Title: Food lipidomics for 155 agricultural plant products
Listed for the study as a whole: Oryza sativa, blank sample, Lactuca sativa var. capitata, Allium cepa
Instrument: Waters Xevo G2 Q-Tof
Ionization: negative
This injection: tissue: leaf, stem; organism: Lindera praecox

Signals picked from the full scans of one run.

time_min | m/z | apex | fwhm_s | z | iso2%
12.88 | 107.025 | 1.7e2 | 3 | - | -
12.88 | 106.038 | 1.6e2 | 3 | - | -
12.89 | 162.835 | 1.8e2 | 3 | - | -
12.89 | 697.475 | 3.0e2 | 3 | - | -
12.89 | 699.488 | 1.7e2 | 1 | - | -
12.90 | 243.898 | 2.8e2 | 2 | - | -
12.90 | 136.050 | 1.5e2 | 1 | - | -
12.92 | 671.472 | 7.5e2 | 3 | - | -
12.92 | 670.451 | 2.2e2 | 3 | - | -
12.92 | 324.709 | 3.0e2 | 3 | - | -
12.92 | 137.008 | 2.2e2 | 2 | - | -
12.94 | 160.839 | 5.4e2 | 1 | - | -
12.94 | 322.709 | 5.2e2 | 2 | - | -
12.94 | 146.962 | 4.8e2 | 3 | - | -
12.95 | 174.957 | 4.6e2 | 3 | - | -
12.95 | 122.034 | 4.2e2 | 2 | - | -
12.96 | 158.979 | 3.5e2 | 3 | - | -
12.96 | 162.839 | 2.5e2 | 2 | - | -
12.96 | 691.432 | 1.4e2 | 3 | - | -
12.96 | 160.842 | 1.7e2 | 2 | - | -
12.97 | 107.023 | 2.6e2 | 1 | - | -
12.97 | 322.715 | 6.1e2 | 3 | - | -
12.98 | 174.952 | 5.6e2 | 4 | - | -
12.98 | 100.933 | 5.1e2 | 1 | - | -
12.99 | 158.975 | 4.1e2 | 1 | - | -
12.99 | 134.034 | 2.4e2 | 3 | - | -
12.99 | 142.882 | 1.7e2 | 4 | - | -
13.00 | 695.469 | 4.8e2 | 2 | - | -
13.00 | 219.844 | 4.3e2 | 4 | - | -
13.00 | 189.007 | 1.4e2 | 3 | - | -
13.01 | 146.963 | 5.9e2 | 4 | - | -
13.01 | 669.438 | 4.2e2 | 1 | - | -
13.01 | 130.966 | 3.4e2 | 4 | - | -
13.01 | 144.877 | 2.7e2 | 3 | - | -
13.01 | 182.829 | 2.1e2 | 1 | - | -
13.02 | 148.045 | 3.2e2 | 2 | - | -
13.02 | 672.461 | 2.6e2 | 3 | - | -
13.02 | 107.025 | 1.4e2 | 6 | - | -
13.04 | 693.435 | 2.3e2 | 1 | - | -
13.04 | 158.972 | 1.9e2 | 2 | - | -
13.04 | 318.721 | 1.9e2 | 2 | - | -
13.05 | 188.968 | 3.6e2 | 2 | - | -
13.05 | 216.877 | 1.7e2 | 2 | - | -
13.05 | 671.473 | 3.4e2 | 2 | - | -
13.05 | 121.039 | 1.5e2 | 3 | - | -
13.06 | 106.038 | 2.5e2 | 1 | - | -
13.06 | 182.834 | 1.9e2 | 2 | - | -
13.06 | 324.708 | 2.4e2 | 3 | - | -
13.07 | 221.839 | 5.7e2 | 1 | - | -
13.07 | 322.711 | 3.7e2 | 6 | - | -
13.07 | 304.912 | 2.5e2 | 2 | - | -
13.07 | 160.842 | 1.7e2 | 4 | - | -
13.07 | 320.716 | 3.9e2 | 5 | - | -
13.07 | 146.967 | 2.3e2 | 2 | - | -
13.08 | 671.454 | 2.7e2 | 2 | - | -
13.08 | 137.007 | 2.4e2 | 2 | - | -
13.08 | 142.878 | 2.7e2 | 2 | - | -
13.09 | 263.888 | 1.6e2 | 2 | - | -
13.10 | 106.041 | 2.7e2 | 1 | - | -
13.10 | 123.055 | 1.4e2 | 3 | - | -
13.12 | 146.966 | 4.8e2 | 2 | - | -
13.13 | 109.040 | 5.2e2 | 9 | - | -
13.13 | 252.995 | 2.3e2 | 2 | - | -
13.13 | 130.967 | 1.7e2 | 1 | - | -
13.13 | 221.841 | 4.4e2 | 4 | - | -
13.14 | 137.008 | 1.9e2 | 2 | - | -
13.15 | 174.955 | 7.4e2 | 3 | - | -
13.15 | 189.858 | 2.6e2 | 2 | - | -
13.15 | 261.887 | 2.2e2 | 3 | - | -
13.15 | 134.862 | 1.8e2 | 5 | - | -
13.15 | 134.037 | 1.6e2 | 2 | - | -
13.15 | 180.919 | 1.5e2 | 2 | - | -
13.16 | 142.878 | 1.5e2 | 2 | - | -
13.17 | 671.467 | 3.3e2 | 2 | - | -
13.17 | 121.041 | 2.2e2 | 8 | - | -
13.18 | 187.861 | 3.0e2 | 3 | - | -
13.18 | 162.835 | 2.5e2 | 1 | - | -
13.18 | 160.837 | 3.2e2 | 5 | - | -
13.19 | 672.461 | 2.3e2 | 3 | - | -
13.19 | 123.057 | 1.6e2 | 4 | - | -
13.20 | 304.914 | 2.7e2 | 1 | - | -
13.20 | 146.962 | 2.5e2 | 3 | - | -
13.20 | 106.044 | 2.3e2 | 2 | - | -
13.20 | 188.974 | 1.4e2 | 2 | - | -
13.21 | 257.816 | 1.6e2 | 3 | - | -
13.21 | 141.869 | 1.7e2 | 5 | - | -
13.22 | 189.867 | 4.0e2 | 3 | - | -
13.22 | 132.867 | 1.8e2 | 4 | - | -
13.23 | 197.801 | 1.6e2 | 3 | - | -
13.23 | 174.956 | 6.1e2 | 3 | - | -
13.23 | 182.922 | 3.1e2 | 2 | - | -
13.23 | 219.846 | 4.0e2 | 2 | - | -
13.24 | 107.024 | 1.7e2 | 2 | - | -
13.25 | 210.950 | 4.1e2 | 2 | - | -
13.26 | 693.457 | 2.0e2 | 3 | - | -
13.26 | 100.933 | 1.6e2 | 4 | - | -
13.27 | 142.882 | 1.4e2 | 3 | - | -
13.27 | 219.842 | 4.1e2 | 1 | - | -
13.27 | 148.050 | 1.8e2 | 3 | - | -
13.27 | 206.971 | 1.4e2 | 2 | - | -
13.27 | 189.853 | 3.7e2 | 2 | - | -
13.29 | 221.848 | 2.5e2 | 2 | - | -
13.29 | 133.037 | 1.8e2 | 3 | - | -
13.29 | 134.866 | 5.0e2 | 2 | - | -
13.29 | 219.847 | 3.9e2 | 2 | - | -
13.29 | 144.878 | 3.6e2 | 3 | - | -
13.29 | 127.871 | 2.1e2 | 2 | - | -
13.29 | 136.863 | 1.9e2 | 3 | - | -
13.30 | 189.865 | 1.3e2 | 2 | - | -
13.30 | 160.840 | 3.4e2 | 6 | - | -
13.30 | 695.468 | 2.3e2 | 1 | - | -
13.30 | 255.819 | 1.9e2 | 4 | - | -
13.31 | 106.041 | 3.4e2 | 1 | - | -
13.31 | 197.806 | 2.0e2 | 3 | - | -
13.31 | 219.843 | 3.7e2 | 2 | - | -
13.31 | 132.868 | 3.4e2 | 4 | - | -
13.31 | 146.961 | 1.6e2 | 2 | - | -
13.31 | 148.056 | 1.4e2 | 4 | - | -
13.32 | 221.842 | 3.8e2 | 2 | - | -
13.32 | 320.714 | 3.5e2 | 5 | - | -
13.32 | 182.916 | 1.7e2 | 2 | - | -
13.32 | 146.968 | 1.9e2 | 2 | - | -
13.32 | 162.839 | 1.8e2 | 4 | - | -
13.33 | 180.925 | 2.8e2 | 2 | - | -
13.33 | 187.863 | 3.4e2 | 3 | - | -
13.33 | 142.879 | 1.8e2 | 3 | - | -
13.34 | 182.921 | 2.8e2 | 2 | - | -
13.34 | 134.036 | 1.8e2 | 1 | - | -
13.34 | 221.850 | 3.7e2 | 2 | - | -
13.35 | 189.860 | 2.6e2 | 2 | - | -
13.35 | 341.051 | 1.7e2 | 2 | - | -
13.35 | 671.464 | 3.2e2 | 3 | - | -
13.35 | 141.870 | 2.3e2 | 4 | - | -
13.35 | 160.843 | 2.2e2 | 4 | - | -
13.36 | 144.879 | 2.3e2 | 2 | - | -
13.36 | 187.860 | 2.3e2 | 2 | - | -
13.38 | 195.809 | 3.0e2 | 2 | - | -
13.38 | 261.891 | 2.0e2 | 1 | - | -
13.38 | 206.972 | 1.9e2 | 2 | - | -
13.38 | 182.921 | 2.4e2 | 3 | - | -
13.38 | 136.054 | 1.5e2 | 2 | - | -
13.39 | 132.867 | 5.8e2 | 1 | - | -
13.39 | 106.045 | 1.5e2 | 1 | - | -
13.39 | 125.870 | 4.7e2 | 2 | - | -
13.39 | 168.904 | 3.4e2 | 2 | - | -
13.39 | 174.954 | 2.4e2 | 4 | - | -
13.40 | 276.740 | 2.0e2 | 3 | - | -
13.41 | 219.849 | 4.5e2 | 4 | - | -
13.41 | 136.862 | 2.3e2 | 5 | - | -
13.41 | 206.971 | 1.6e2 | 3 | - | -
13.41 | 146.965 | 1.5e2 | 3 | - | -
13.41 | 144.879 | 2.6e2 | 1 | - | -
13.42 | 187.862 | 2.4e2 | 4 | - | -
13.42 | 322.716 | 4.4e2 | 7 | - | -
13.42 | 134.865 | 8.2e2 | 1 | - | -
13.42 | 278.735 | 2.7e2 | 3 | - | -
13.43 | 243.888 | 2.3e2 | 2 | - | -
13.43 | 210.948 | 4.3e2 | 1 | - | -
13.43 | 180.922 | 3.1e2 | 4 | - | -
13.43 | 141.869 | 1.3e2 | 2 | - | -
13.44 | 320.720 | 4.7e2 | 4 | - | -
13.45 | 121.040 | 1.7e2 | 2 | - | -
13.45 | 197.803 | 1.6e2 | 1 | - | -
13.45 | 130.966 | 1.6e2 | 3 | - | -
13.45 | 278.740 | 1.4e2 | 2 | - | -
13.45 | 141.865 | 1.5e2 | 2 | - | -
13.45 | 144.886 | 1.4e2 | 1 | - | -
13.46 | 178.978 | 1.8e2 | 2 | - | -
13.46 | 197.807 | 3.3e2 | 2 | - | -
13.46 | 263.890 | 1.3e2 | 2 | - | -
13.47 | 276.743 | 3.2e2 | 2 | - | -
13.47 | 210.946 | 2.4e2 | 2 | - | -
13.47 | 671.464 | 2.0e2 | 3 | - | -
13.48 | 143.867 | 1.6e2 | 3 | - | -
13.48 | 182.919 | 2.6e2 | 3 | - | -
13.48 | 187.857 | 1.9e2 | 2 | - | -
13.48 | 134.037 | 1.4e2 | 2 | - | -
13.49 | 232.763 | 3.8e2 | 1 | - | -
13.49 | 109.040 | 3.7e2 | 1 | - | -
13.49 | 322.712 | 2.9e2 | 3 | - | -
13.49 | 160.840 | 3.4e2 | 2 | - | -
13.50 | 278.738 | 2.2e2 | 2 | - | -
13.50 | 221.840 | 2.8e2 | 2 | - | -
13.50 | 320.710 | 2.6e2 | 2 | - | -
13.50 | 107.024 | 2.3e2 | 2 | - | -
13.50 | 142.882 | 1.4e2 | 1 | - | -
13.51 | 187.863 | 2.4e2 | 2 | - | -
13.51 | 123.054 | 1.7e2 | 2 | - | -
13.51 | 210.952 | 2.8e2 | 2 | - | -
13.51 | 324.715 | 2.3e2 | 2 | - | -
13.51 | 146.965 | 1.4e2 | 2 | - | -
13.52 | 219.846 | 4.2e2 | 5 | - | -
13.52 | 206.972 | 1.8e2 | 2 | - | -
13.52 | 134.868 | 4.0e2 | 2 | - | -
13.52 | 144.882 | 3.2e2 | 5 | - | -
13.52 | 174.953 | 2.9e2 | 3 | - | -
13.52 | 162.839 | 2.6e2 | 1 | - | -
13.52 | 134.031 | 1.6e2 | 2 | - | -
13.53 | 106.040 | 1.3e2 | 3 | - | -
13.53 | 187.858 | 2.4e2 | 2 | - | -
